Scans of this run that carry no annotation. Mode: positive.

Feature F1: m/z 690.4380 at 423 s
108.0842 (12), 151.0797 (13), 166.1258 (19), 167.0502 (27), 172.1156 (10), 179.1843 (11), 198.0940 (10), 215.1176 (20), 216.1081 (11), 217.0923 (10), 252.1436 (10), 313.1952 (77), 314.1908 (21), 321.2465 (11), 322.2224 (10), 341.2148 (10), 348.1982 (10), 379.2433 (12), 383.2108 (11), 421.9380 (10), 520.7812 (10), 531.8166 (11), 534.1508 (11), 555.2330 (10), 591.3547 (15), 592.3690 (11), 637.5172 (11), 690.4345 (100)

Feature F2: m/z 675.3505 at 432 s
109.0816 (2), 135.0808 (2), 218.1458 (2), 226.9474 (3), 265.0011 (2), 280.1473 (2), 290.1707 (3), 291.1794 (3), 304.1845 (9), 329.2032 (2), 343.2169 (3), 362.2144 (2), 369.2420 (2), 370.1463 (5), 394.1467 (2), 445.2130 (2), 446.2003 (2), 490.8434 (3), 514.2563 (2), 518.8113 (2), 519.2874 (2), 519.4325 (2), 559.3574 (2), 598.1486 (2), 672.3572 (2), 672.3953 (4), 673.2997 (2), 675.3447 (100)

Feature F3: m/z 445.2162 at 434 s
340.1428 (100), 341.1461 (21), 342.1474 (6), 406.1826 (3), 425.3455 (4), 443.3367 (6)

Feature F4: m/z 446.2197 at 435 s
178.9844 (2), 226.9524 (3), 262.1320 (2), 284.1624 (2), 303.1290 (2), 313.2716 (2), 321.2190 (2), 326.1172 (2), 340.1414 (38), 341.1467 (12), 342.1527 (2), 342.8337 (1), 347.0402 (2), 352.3361 (2), 359.1474 (2), 360.2967 (2), 361.2720 (2), 366.2881 (2), 377.1761 (2), 383.1482 (2), 383.2300 (2), 391.2547 (2), 410.7782 (2), 430.0008 (2), 442.8185 (2), 443.3373 (3), 444.3429 (5), 446.2149 (100)

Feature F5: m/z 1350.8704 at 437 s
171.1197 (5), 283.2007 (4), 289.1464 (6), 398.2502 (4), 411.1984 (5), 426.8952 (5), 427.2859 (6), 485.2823 (4), 523.1914 (6), 581.3594 (6), 639.2624 (5), 646.4177 (4), 648.3977 (4), 651.4420 (5), 733.4835 (4), 815.5057 (4), 835.4789 (5), 840.3182 (5), 874.5697 (4), 971.7504 (5), 1013.2556 (5), 1149.7712 (5), 1163.8239 (6), 1253.3326 (5), 1277.7517 (5), 1295.7925 (6), 1348.2610 (5), 1350.8613 (100)

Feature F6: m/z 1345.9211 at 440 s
142.0848 (71), 165.0894 (43), 169.1285 (40), 197.1295 (45), 229.1524 (37), 283.1993 (100), 310.2196 (48), 315.9794 (38), 342.2363 (60), 366.2336 (65), 398.2627 (51), 420.2557 (43), 423.2979 (37), 729.4642 (44), 732.4974 (52), 777.3873 (44), 842.5576 (46), 845.6047 (38), 957.6004 (46), 993.8740 (39), 994.0811 (38), 1129.7544 (42), 1158.2283 (45), 1167.1522 (38), 1297.8584 (43), 1326.6285 (44), 1328.8536 (92), 1329.8944 (60)

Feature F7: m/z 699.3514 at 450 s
159.1197 (4), 163.0094 (4), 164.1013 (5), 190.1169 (5), 233.1156 (5), 234.0879 (6), 242.1475 (4), 286.1388 (3), 302.1513 (5), 314.1671 (3), 315.1804 (6), 316.1789 (7), 328.1867 (15), 329.1905 (6), 361.1622 (9), 361.2349 (10), 362.1696 (8), 392.3244 (4), 394.1511 (17), 395.1474 (7), 396.1317 (4), 396.1540 (5), 399.2119 (4), 566.7964 (4), 692.3153 (3), 696.4565 (4), 697.4635 (4), 699.3453 (100)

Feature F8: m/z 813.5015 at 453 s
99.0410 (6), 147.1259 (7), 149.0902 (7), 184.2306 (7), 188.0565 (7), 200.9617 (7), 210.1145 (7), 213.9864 (7), 263.0644 (7), 271.0718 (8), 310.0641 (6), 314.2802 (12), 355.0989 (7), 373.1159 (7), 385.1788 (10), 385.2332 (7), 394.2646 (8), 475.3116 (7), 589.1206 (7), 615.4294 (8), 653.3815 (8), 693.3748 (11), 716.9332 (7), 739.9821 (7), 765.7289 (7), 809.4579 (7), 811.4729 (7), 813.4952 (100)

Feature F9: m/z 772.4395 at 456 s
121.8619 (6), 177.1179 (5), 194.1145 (5), 219.1237 (5), 229.0229 (5), 232.1569 (5), 247.1347 (6), 270.0245 (5), 274.1770 (8), 282.1436 (5), 317.1713 (5), 319.1880 (5), 335.1925 (5), 343.2400 (6), 353.1630 (6), 362.9354 (5), 365.1911 (7), 373.2508 (11), 389.2661 (8), 394.1490 (8), 401.2751 (23), 410.1783 (5), 435.2080 (7), 467.2377 (7), 693.0128 (6), 740.4080 (7), 770.5190 (5), 772.4354 (100)

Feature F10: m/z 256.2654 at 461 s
143.9518 (6), 169.0303 (6), 199.0253 (5), 204.8199 (6), 214.9103 (7), 223.9548 (6), 225.1448 (7), 256.2635 (100)

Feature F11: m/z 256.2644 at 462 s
103.1270 (2), 130.1287 (3), 139.1102 (1), 145.1220 (2), 160.8139 (1), 164.1882 (1), 168.8804 (2), 176.8716 (1), 188.1194 (2), 197.1907 (1), 197.9768 (1), 200.0150 (1), 202.1147 (2), 202.8793 (2), 211.2024 (2), 214.9122 (1), 218.7673 (2), 219.2209 (1), 228.1112 (2), 232.8518 (2), 235.7337 (1), 236.0485 (2), 236.9300 (1), 239.1576 (2), 241.1517 (2), 246.1595 (2), 254.1579 (2), 256.2630 (100)

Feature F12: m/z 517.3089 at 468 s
118.0729 (4), 123.0839 (3), 140.0550 (4), 150.1220 (3), 179.1227 (3), 190.1165 (7), 210.0881 (6), 210.8648 (4), 239.0908 (4), 294.9455 (4), 301.2604 (4), 303.1079 (3), 309.1564 (4), 311.1929 (3), 313.2713 (3), 330.2017 (4), 387.2453 (4), 437.7589 (3), 460.8134 (4), 461.5485 (4), 467.2743 (3), 479.0799 (3), 504.3302 (4), 507.8314 (3), 514.3148 (4), 515.3164 (4), 515.3491 (5), 517.3052 (100)

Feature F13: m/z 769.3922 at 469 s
111.0400 (8), 136.0865 (9), 151.0721 (8), 185.1308 (9), 193.1115 (9), 202.1225 (17), 225.0697 (10), 226.9439 (13), 242.1564 (8), 272.1471 (11), 279.1753 (8), 285.2300 (8), 290.1410 (11), 315.1729 (9), 319.2279 (10), 325.2334 (9), 356.0627 (9), 369.2402 (9), 385.2405 (8), 393.1426 (12), 398.2268 (16), 401.1978 (9), 464.1839 (12), 540.3729 (9), 719.4171 (9), 766.4131 (12), 767.4321 (12), 769.3867 (100)

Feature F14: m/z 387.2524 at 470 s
109.1003 (7), 121.0269 (7), 135.0782 (9), 141.0721 (10), 181.0855 (7), 204.1103 (16), 217.1206 (48), 218.1265 (8), 221.1138 (13), 257.1510 (12), 258.1583 (100), 258.1992 (8), 259.1624 (23), 260.1737 (13), 261.1476 (20), 275.1618 (11), 287.1659 (12), 288.1676 (7), 289.1783 (9), 298.1593 (13), 299.1612 (76), 300.1641 (19), 301.1746 (46), 369.2385 (40), 370.2455 (13), 371.2457 (8), 385.2418 (8), 387.2486 (60)

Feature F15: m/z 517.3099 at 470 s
131.0883 (9), 140.0740 (7), 164.1547 (7), 188.0563 (10), 190.0457 (9), 190.1218 (13), 204.1481 (8), 205.1217 (9), 232.1382 (8), 256.1729 (13), 267.1830 (8), 277.1807 (8), 293.1737 (8), 298.1323 (8), 301.1779 (9), 317.2684 (8), 330.1985 (11), 351.6827 (9), 411.1696 (7), 439.1199 (8), 470.2868 (9), 473.2307 (8), 474.8296 (8), 487.3271 (9), 515.3390 (10), 515.5619 (8), 515.7878 (9), 517.3041 (100)

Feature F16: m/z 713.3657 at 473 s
137.0846 (4), 164.1021 (6), 190.1222 (6), 201.0803 (7), 236.1050 (4), 256.1668 (4), 275.1649 (4), 286.1404 (5), 288.1409 (4), 315.1858 (6), 328.1880 (9), 329.1984 (5), 342.2023 (7), 363.2567 (5), 364.2509 (5), 366.2419 (5), 371.2535 (11), 373.2687 (5), 375.1784 (4), 376.2340 (8), 394.1456 (7), 408.1617 (6), 409.1652 (5), 438.2408 (5), 506.1653 (5), 515.1060 (4), 711.4356 (5), 713.3613 (100)

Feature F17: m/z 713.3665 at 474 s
135.0801 (3), 164.1049 (3), 165.1075 (5), 201.0790 (3), 272.1248 (3), 288.1441 (3), 328.1960 (5), 329.2026 (4), 342.2036 (3), 363.2501 (3), 369.2410 (3), 371.1614 (3), 371.2529 (16), 372.2577 (5), 387.2550 (3), 394.1461 (5), 402.2719 (3), 408.1587 (7), 409.1651 (3), 511.3866 (3), 538.2575 (3), 654.5344 (3), 655.2372 (3), 689.7731 (3), 710.4805 (3), 711.4318 (4), 711.6615 (4), 713.3637 (100)

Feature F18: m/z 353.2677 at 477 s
90.8723 (4), 109.0984 (7), 123.0820 (3), 165.0819 (4), 166.0986 (4), 173.1382 (6), 177.1239 (16), 180.1125 (8), 194.1283 (4), 196.1356 (4), 201.8261 (4), 209.1152 (7), 214.1409 (4), 222.1418 (5), 223.1248 (4), 235.1292 (24), 284.1495 (4), 285.8833 (4), 287.9093 (4), 288.9203 (4), 293.8050 (4), 309.1818 (3), 313.2917 (8), 333.2766 (4), 334.2452 (3), 351.1868 (4), 351.2499 (17), 353.2654 (100)

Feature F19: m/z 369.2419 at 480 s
107.9622 (6), 113.9596 (7), 116.1092 (7), 141.0558 (7), 170.9714 (6), 197.7863 (6), 203.0777 (6), 209.1406 (8), 224.1068 (7), 235.1044 (6), 277.2075 (8), 282.1769 (6), 286.2636 (7), 299.2022 (7), 301.1748 (6), 303.8992 (6), 310.3026 (6), 317.1979 (6), 320.0684 (7), 324.2694 (7), 325.2306 (7), 326.2687 (6), 336.2917 (6), 338.1373 (8), 349.3990 (6), 354.3186 (7), 356.1049 (7), 369.2387 (100)

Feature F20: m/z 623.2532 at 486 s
145.0431 (11), 167.0879 (11), 179.0463 (12), 220.9484 (11), 226.9557 (12), 261.1254 (11), 263.0747 (11), 283.2583 (12), 292.1975 (10), 354.3336 (19), 424.8959 (11), 451.2190 (11), 477.2215 (11), 486.8587 (12), 492.2044 (14), 496.5633 (13), 496.7407 (10), 530.2568 (14), 536.2451 (20), 537.2430 (19), 547.2293 (15), 553.3416 (10), 563.2078 (13), 604.2971 (15), 607.3958 (18), 621.2753 (13), 621.4241 (11), 623.2448 (100)

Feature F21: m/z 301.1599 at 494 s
91.9057 (10), 103.0524 (12), 105.0665 (8), 106.0745 (8), 117.0679 (16), 145.0641 (33), 146.0661 (8), 153.0732 (7), 159.0826 (7), 169.0619 (7), 180.0935 (9), 181.0663 (10), 181.0995 (12), 195.1312 (10), 196.1221 (7), 197.0905 (7), 205.0980 (13), 209.0865 (9), 216.1265 (9), 216.8498 (7), 223.1128 (80), 224.1205 (17), 230.9762 (11), 242.1608 (7), 273.0949 (10), 285.1845 (8), 299.1806 (8), 301.1599 (100)

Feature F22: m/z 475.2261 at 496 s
143.0795 (5), 148.1225 (4), 153.0090 (5), 158.9619 (5), 168.9479 (5), 181.1001 (6), 192.9879 (5), 200.9734 (5), 251.0520 (6), 252.0842 (5), 280.1617 (5), 312.1446 (5), 314.2775 (9), 319.2755 (5), 323.0884 (6), 328.8773 (6), 329.1877 (5), 338.9436 (5), 339.0792 (6), 339.1361 (100), 340.1405 (38), 340.9251 (5), 341.1440 (13), 348.0098 (5), 357.1542 (4), 358.1435 (7), 428.2096 (5), 473.3443 (5)

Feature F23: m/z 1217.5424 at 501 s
242.9259 (4), 245.1270 (4), 277.0454 (5), 383.8701 (5), 399.1685 (4), 462.2001 (3), 476.2237 (4), 514.8582 (4), 528.2068 (3), 543.2607 (4), 545.3920 (4), 549.2333 (4), 573.2308 (4), 574.3893 (4), 591.2602 (10), 592.2614 (4), 608.2672 (5), 609.2709 (100), 610.2734 (48), 611.2831 (18), 617.5067 (4), 631.3021 (4), 639.1674 (4), 643.2293 (4), 651.1812 (4), 698.2041 (5), 776.2515 (4), 791.1217 (4)

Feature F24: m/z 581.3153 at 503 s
119.0180 (8), 130.1490 (11), 183.0870 (10), 197.0117 (9), 224.0532 (9), 226.9552 (9), 309.1362 (11), 310.2044 (10), 313.2720 (10), 334.2181 (9), 373.2137 (12), 397.2381 (11), 413.2309 (9), 421.1496 (9), 421.2480 (14), 422.2355 (10), 433.2348 (9), 480.2448 (12), 493.2548 (13), 494.2615 (10), 508.2843 (15), 519.2475 (9), 520.2276 (10), 528.4352 (10), 561.4551 (9), 574.6178 (9), 579.3702 (12), 581.3141 (100)

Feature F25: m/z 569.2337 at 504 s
144.0687 (9), 155.0869 (8), 170.1160 (9), 220.1231 (12), 226.9498 (21), 232.1716 (12), 248.8925 (8), 252.9784 (10), 269.2037 (9), 310.6703 (10), 325.1225 (9), 329.1216 (9), 359.1492 (9), 362.9312 (24), 365.8714 (10), 379.1384 (10), 407.2082 (9), 467.2274 (10), 495.0017 (11), 525.2551 (10), 544.2332 (12), 546.3069 (9), 557.8713 (9), 566.3429 (9), 567.0423 (13), 567.2688 (20), 567.3957 (9), 569.2266 (100)

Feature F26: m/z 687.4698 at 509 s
155.1060 (9), 226.9449 (9), 237.1137 (8), 277.2043 (11), 294.1667 (9), 299.6984 (12), 310.2255 (10), 319.1327 (9), 345.2534 (9), 346.2387 (8), 347.2556 (54), 348.2656 (16), 355.2286 (100), 356.2287 (45), 357.2266 (18), 358.2075 (9), 377.2193 (10), 377.2696 (9), 483.2504 (10), 523.1735 (9), 557.1909 (9), 650.9243 (11), 656.4197 (9), 674.6308 (10), 683.4308 (9), 684.4372 (15), 685.4102 (10), 685.9047 (11)

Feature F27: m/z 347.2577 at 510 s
131.0817 (2), 133.0854 (2), 151.1509 (2), 159.1148 (2), 178.8703 (2), 207.0564 (2), 214.1322 (2), 226.8624 (2), 229.9967 (2), 239.2284 (4), 249.1034 (2), 255.1201 (2), 269.1096 (2), 273.1798 (2), 279.2327 (2), 279.8117 (2), 282.9130 (2), 285.1267 (2), 300.8918 (2), 310.9166 (2), 311.2606 (2), 325.1805 (2), 327.2690 (2), 345.1193 (3), 345.1566 (2), 345.1991 (2), 345.2382 (2), 347.2554 (100)

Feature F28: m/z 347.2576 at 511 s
125.1286 (2), 145.0646 (2), 177.1630 (2), 185.0964 (2), 187.0783 (2), 204.9627 (2), 207.0594 (2), 219.0944 (2), 237.1906 (2), 267.1154 (2), 277.2643 (2), 279.7121 (2), 280.9183 (2), 284.1532 (2), 285.2278 (2), 299.0721 (2), 303.2200 (2), 306.1555 (2), 309.2346 (2), 325.1377 (2), 326.1469 (2), 328.2116 (2), 328.6642 (2), 345.1125 (2), 345.2010 (2), 345.2354 (3), 345.2823 (2), 347.2557 (100)

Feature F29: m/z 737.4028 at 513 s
117.0677 (4), 152.1018 (4), 200.1109 (4), 226.9495 (4), 263.1197 (4), 291.1606 (4), 300.1433 (4), 338.2146 (4), 339.2879 (5), 352.2176 (4), 360.1504 (4), 362.1722 (6), 370.2097 (5), 394.1598 (4), 396.1248 (4), 423.3275 (4), 430.9087 (6), 434.1887 (4), 443.2111 (4), 463.9177 (5), 468.9424 (4), 566.8922 (5), 577.2790 (3), 694.4022 (4), 729.3938 (4), 733.4684 (4), 735.4555 (6), 737.3995 (100)

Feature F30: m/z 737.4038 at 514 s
80.9411 (1), 174.0876 (2), 183.1168 (1), 187.0766 (1), 226.9568 (2), 243.1635 (1), 288.1357 (2), 303.1851 (1), 315.1811 (2), 328.1873 (3), 329.1892 (1), 339.2803 (1), 342.1421 (1), 347.2551 (1), 362.1753 (2), 366.2421 (5), 367.2399 (3), 368.2040 (2), 394.1458 (3), 395.1429 (2), 432.1998 (4), 434.1993 (1), 532.4051 (1), 638.4380 (1), 718.3522 (1), 734.4519 (1), 735.5153 (2), 737.3981 (100)

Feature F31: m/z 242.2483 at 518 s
95.0844 (8), 114.9539 (7), 129.9402 (9), 149.1339 (10), 162.1364 (10), 182.1134 (9), 184.0307 (8), 184.8957 (11), 191.1200 (8), 195.0638 (8), 200.0880 (8), 200.1283 (10), 203.1017 (8), 203.1740 (8), 207.8904 (9), 213.8321 (9), 219.0321 (6), 219.9166 (8), 222.0912 (8), 228.8630 (9), 237.0737 (10), 240.0585 (8), 242.2488 (100)

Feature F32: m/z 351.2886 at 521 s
107.0873 (2), 131.0271 (2), 136.1195 (1), 153.1640 (2), 157.1577 (1), 163.1443 (2), 178.0887 (2), 193.1066 (2), 199.1613 (3), 216.9168 (2), 271.3212 (2), 286.9040 (1), 295.1269 (2), 295.1884 (2), 300.6952 (2), 307.1277 (2), 309.1330 (2), 309.2310 (2), 311.1495 (4), 311.2916 (4), 313.2932 (2), 320.8561 (2), 333.2727 (10), 334.2809 (3), 349.1313 (2), 349.1830 (16), 349.2461 (2), 351.2867 (100)

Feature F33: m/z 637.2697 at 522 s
99.0254 (3), 158.9693 (4), 194.0676 (3), 226.9532 (4), 264.0246 (2), 272.2073 (3), 283.2620 (2), 287.1774 (2), 378.1559 (2), 397.2389 (3), 416.7387 (3), 430.9073 (2), 491.2406 (10), 492.2558 (5), 501.2289 (5), 505.2599 (4), 506.2785 (4), 509.2415 (5), 535.2273 (4), 536.2233 (5), 550.2562 (18), 551.2567 (17), 563.2382 (7), 571.2062 (2), 576.3473 (2), 612.4387 (2), 631.8881 (3), 637.2650 (100)

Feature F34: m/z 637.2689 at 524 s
188.0622 (9), 234.1201 (9), 313.2099 (17), 313.2759 (9), 322.1837 (9), 336.7338 (9), 338.1596 (10), 447.2365 (9), 491.2452 (40), 492.2056 (9), 492.2460 (14), 501.2333 (13), 504.2316 (13), 524.9827 (9), 533.2477 (12), 534.2529 (10), 535.2284 (37), 536.2303 (15), 546.2153 (15), 550.2573 (98), 551.2592 (30), 552.2603 (13), 563.2216 (19), 564.2464 (9), 577.2566 (11), 591.0021 (9), 635.4286 (9), 637.2637 (100)

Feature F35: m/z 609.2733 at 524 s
157.0131 (5), 224.0267 (6), 252.1219 (5), 301.2154 (5), 308.1505 (5), 329.1477 (6), 391.1967 (5), 407.2320 (5), 435.2182 (7), 449.2380 (6), 450.2549 (10), 463.2090 (6), 475.3209 (5), 477.2326 (10), 478.2326 (10), 499.3252 (5), 516.2502 (6), 518.2147 (5), 521.2212 (5), 550.2572 (39), 551.2534 (20), 553.2849 (5), 584.4179 (6), 591.2512 (5), 606.3918 (9), 607.2573 (9), 607.4204 (5), 609.2686 (100)

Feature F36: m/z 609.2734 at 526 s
205.1590 (5), 229.1793 (5), 354.2331 (6), 360.2366 (4), 407.2291 (4), 420.0229 (4), 421.2376 (6), 435.2086 (5), 449.2348 (6), 450.2342 (6), 453.2325 (5), 463.2104 (7), 464.2147 (4), 477.2281 (13), 478.2341 (7), 479.2367 (7), 521.2205 (8), 533.2547 (6), 535.2365 (5), 536.2327 (5), 537.2436 (9), 550.2559 (39), 551.2611 (18), 553.2700 (5), 566.3957 (4), 572.4728 (5), 607.2534 (8), 609.2723 (100)

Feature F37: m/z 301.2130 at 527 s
101.0597 (6), 103.0764 (6), 109.1005 (5), 111.0739 (6), 113.0924 (5), 129.1226 (4), 143.0912 (7), 149.1351 (4), 159.1173 (5), 177.1655 (5), 187.1679 (5), 192.9461 (4), 217.1981 (4), 222.2279 (5), 230.1507 (7), 231.0634 (5), 239.2329 (8), 240.2384 (15), 240.2716 (4), 252.8744 (5), 257.2464 (27), 258.2494 (67), 259.2517 (18), 265.7085 (5), 276.2542 (5), 283.1739 (4), 299.1048 (5), 301.2111 (100)

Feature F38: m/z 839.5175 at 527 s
203.1118 (9), 208.1346 (8), 329.1655 (12), 343.1365 (10), 365.2339 (13), 475.3466 (10), 497.3059 (37), 498.3094 (9), 546.5452 (8), 569.3284 (23), 570.3289 (10), 571.3191 (8), 628.3589 (8), 637.3826 (9), 639.3622 (22), 653.3774 (15), 667.3618 (9), 693.4156 (11), 694.4210 (15), 751.4211 (10), 752.4260 (8), 803.4920 (15), 805.4999 (36), 806.5081 (15), 821.4808 (10), 835.4850 (9), 837.4955 (35), 839.5112 (100)

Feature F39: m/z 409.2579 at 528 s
109.0944 (3), 117.0506 (3), 163.1495 (3), 168.9789 (3), 173.1022 (3), 195.1226 (3), 214.7970 (3), 235.2086 (3), 239.1564 (3), 254.0788 (3), 272.0694 (3), 280.2283 (4), 287.1908 (3), 323.2350 (3), 325.3711 (3), 327.1758 (3), 330.2248 (3), 336.9203 (3), 345.3231 (3), 352.1713 (3), 364.9518 (3), 385.3263 (3), 393.3098 (4), 394.3168 (4), 407.1969 (3), 407.3153 (5), 407.7035 (3), 409.2566 (100)

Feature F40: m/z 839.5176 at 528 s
114.0682 (10), 135.0767 (9), 185.0396 (12), 259.0006 (10), 313.2707 (14), 315.1048 (11), 343.1351 (13), 358.2381 (9), 432.2130 (9), 453.1826 (10), 497.3063 (26), 498.3147 (12), 551.2693 (10), 566.9066 (9), 569.3251 (11), 570.3281 (14), 597.3771 (10), 639.3812 (14), 641.9888 (9), 693.4226 (20), 694.4246 (11), 805.5140 (21), 806.5099 (19), 809.4467 (9), 835.5407 (11), 836.4861 (18), 837.4984 (51), 839.5146 (100)

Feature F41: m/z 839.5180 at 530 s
194.0870 (8), 226.9496 (11), 226.9766 (11), 279.1877 (8), 315.1091 (10), 343.1429 (13), 365.2295 (8), 397.3618 (9), 437.1924 (12), 456.3272 (8), 497.3105 (15), 553.4304 (9), 569.3398 (15), 627.3785 (9), 631.3978 (8), 634.8892 (9), 639.3694 (25), 640.3715 (11), 702.8752 (12), 704.4928 (8), 733.4124 (10), 796.0564 (8), 805.5090 (18), 806.5093 (11), 836.4724 (9), 836.5545 (10), 837.4963 (23), 839.5165 (100)

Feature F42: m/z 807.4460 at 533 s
193.0677 (3), 219.1018 (5), 226.9517 (6), 230.1143 (3), 259.1475 (5), 300.1425 (6), 311.2639 (3), 313.1552 (3), 318.1194 (3), 325.3598 (3), 366.2350 (10), 368.1995 (4), 398.2293 (16), 399.2256 (6), 399.7809 (3), 446.1779 (3), 464.2009 (5), 492.7290 (3), 661.4072 (3), 786.4668 (6), 787.4453 (4), 789.4940 (4), 803.4946 (5), 804.4926 (8), 805.0083 (3), 805.4359 (7), 805.5065 (11), 807.4392 (100)

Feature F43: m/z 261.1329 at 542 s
88.9437 (5), 114.0978 (6), 160.1231 (5), 163.0705 (4), 169.1288 (4), 171.0339 (4), 175.1000 (4), 177.1443 (4), 179.9953 (6), 181.0516 (4), 183.1329 (4), 184.0255 (5), 185.1829 (5), 202.1486 (5), 216.1318 (4), 259.0788 (7), 259.1196 (5), 259.1508 (5), 259.2801 (6), 261.1295 (100)

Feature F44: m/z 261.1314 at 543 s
50.9646 (3), 95.0788 (3), 155.9377 (4), 169.1161 (3), 195.9632 (3), 196.8334 (3), 205.1225 (3), 208.1522 (4), 217.1311 (4), 224.8797 (3), 258.2793 (3), 259.0776 (3), 259.1129 (5), 259.1436 (3), 259.2111 (4), 259.2859 (6), 261.1301 (100)

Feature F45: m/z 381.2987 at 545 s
128.1185 (9), 143.0010 (8), 145.1031 (8), 146.9019 (8), 147.1287 (7), 179.1449 (7), 190.0794 (8), 193.0848 (8), 197.0597 (7), 203.1775 (13), 227.1297 (7), 229.1649 (7), 231.1516 (7), 231.1836 (10), 239.2367 (7), 261.2220 (7), 295.1942 (7), 313.2017 (8), 339.1916 (7), 339.2608 (9), 341.6827 (7), 350.7256 (7), 353.2946 (8), 353.8596 (7), 362.7124 (9), 378.3459 (7), 379.2409 (15), 381.2976 (100)

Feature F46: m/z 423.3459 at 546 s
113.0947 (6), 123.1175 (6), 129.9881 (5), 137.0919 (6), 137.1339 (5), 176.1262 (5), 183.0578 (5), 183.9987 (5), 193.1178 (4), 216.7763 (6), 219.1268 (7), 220.1592 (5), 227.1866 (5), 255.1300 (6), 288.9231 (11), 313.2762 (5), 323.1814 (5), 336.1682 (5), 343.1961 (7), 353.1982 (5), 384.2761 (5), 403.2911 (5), 408.3669 (5), 408.7290 (6), 417.2142 (7), 421.2324 (12), 421.3184 (11), 423.3438 (100)

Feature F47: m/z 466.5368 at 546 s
129.0730 (8), 151.1510 (7), 158.8540 (7), 179.0649 (7), 214.1150 (7), 226.9560 (10), 239.8772 (11), 310.9907 (7), 313.2726 (8), 337.2857 (7), 376.8451 (8), 405.1918 (9), 428.1512 (8), 449.3353 (7), 463.3095 (7), 463.7937 (11), 464.2095 (11), 464.3296 (8), 466.5332 (100)

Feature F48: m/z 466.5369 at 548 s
137.0568 (2), 168.1003 (2), 175.0737 (2), 175.9438 (2), 177.1099 (2), 207.1710 (2), 253.1182 (3), 259.0516 (3), 262.9232 (3), 265.9701 (2), 285.8767 (2), 295.0858 (2), 322.1657 (3), 328.1229 (3), 330.9120 (2), 335.7556 (2), 352.8526 (2), 394.2137 (3), 395.6890 (2), 399.8528 (3), 403.1228 (3), 421.3815 (3), 441.2964 (3), 463.2874 (6), 463.7774 (5), 464.3000 (4), 464.3388 (4), 466.5349 (100)

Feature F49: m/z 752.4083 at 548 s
136.1287 (11), 165.0385 (10), 170.1190 (11), 173.0964 (10), 175.1132 (10), 187.0999 (13), 225.1600 (10), 230.0390 (12), 266.9981 (10), 288.2810 (10), 290.1629 (11), 313.2829 (11), 331.1473 (10), 353.2939 (12), 381.1920 (10), 587.2437 (11), 693.3348 (13), 694.3542 (15), 709.3817 (100), 709.5724 (11), 710.3817 (72), 711.3804 (44), 712.3834 (44), 713.3867 (15), 748.8448 (12), 749.4816 (18), 749.5377 (22), 750.4655 (15)

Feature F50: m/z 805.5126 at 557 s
157.0981 (3), 157.1180 (3), 188.0679 (3), 226.9505 (7), 312.6989 (3), 313.2744 (3), 314.2789 (4), 331.1860 (7), 340.2935 (3), 348.8941 (3), 387.2329 (3), 398.2568 (3), 409.2444 (3), 439.1633 (4), 445.1806 (3), 497.3049 (8), 498.3157 (7), 563.4594 (4), 575.0105 (3), 580.2482 (3), 582.0138 (3), 611.4691 (3), 646.2878 (3), 741.4737 (4), 797.4164 (3), 803.4022 (3), 803.4946 (19), 805.5085 (100)

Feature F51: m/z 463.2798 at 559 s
121.0614 (39), 135.0582 (47), 175.0845 (57), 200.9509 (37), 212.0930 (41), 220.9307 (41), 310.2822 (38), 311.0328 (60), 338.1819 (55), 341.2375 (39), 393.2190 (75), 406.2503 (39), 419.2779 (47), 447.2412 (61), 447.3675 (39), 461.2814 (36), 461.3426 (31), 463.2857 (100)

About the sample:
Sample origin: Cyanobacteria
Mass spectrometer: maXis
Preparation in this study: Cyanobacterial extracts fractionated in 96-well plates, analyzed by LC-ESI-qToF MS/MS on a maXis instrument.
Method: LC-ESI-qToF MS/MS, maXis
Title: Cyanobacteria
